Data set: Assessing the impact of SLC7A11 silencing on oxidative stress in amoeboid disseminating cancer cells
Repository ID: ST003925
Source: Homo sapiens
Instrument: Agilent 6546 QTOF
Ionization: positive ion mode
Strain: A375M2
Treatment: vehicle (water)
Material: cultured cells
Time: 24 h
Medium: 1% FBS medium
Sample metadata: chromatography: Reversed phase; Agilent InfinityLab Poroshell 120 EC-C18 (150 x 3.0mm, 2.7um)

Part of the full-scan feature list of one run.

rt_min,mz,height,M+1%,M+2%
10.57,392.146,7.2e3,-,-
10.57,418.876,6.7e3,-,-
10.57,136.930,6.2e3,-,-
10.59,697.358,1.6e4,43,-
10.59,801.385,1.4e4,-,-
10.59,1141.642,9.4e3,-,-
10.59,1141.784,7.1e3,-,-
10.59,999.130,7.0e3,-,-
10.59,372.869,6.8e3,-,-
10.59,1141.567,6.7e3,-,-
10.59,1141.499,6.2e3,-,-
10.59,1074.136,5.9e3,-,-
10.61,780.454,3.1e4,55,-
10.61,1067.577,2.8e4,44,24
10.61,393.208,2.3e4,32,-
10.61,1065.598,1.0e4,-,-
10.61,1065.531,9.1e3,-,-
10.61,999.063,7.2e3,-,-
10.61,553.270,7.1e3,78,-
10.61,412.185,7.0e3,-,-
10.61,978.637,6.6e3,-,-
10.61,439.226,6.5e3,-,-
10.61,1065.403,6.1e3,162,-
10.61,998.997,6.0e3,-,-
10.62,542.805,2.3e4,64,-
10.62,534.294,1.0e4,46,-
10.62,1074.071,6.5e3,-,-
10.62,1150.571,6.5e3,-,-
10.62,1006.878,6.1e3,-,-
10.62,999.191,6.0e3,-,-
10.62,1065.544,5.7e3,-,-
10.64,117.930,8.9e3,-,-
10.64,1065.331,7.9e3,121,-
10.64,1141.712,6.8e3,-,-
10.64,1073.870,6.8e3,-,-
10.64,1074.006,6.6e3,-,-
10.64,1150.637,6.0e3,-,-
10.64,1074.197,5.6e3,-,-
10.66,534.288,7.7e3,62,-
10.66,1006.943,7.2e3,-,-
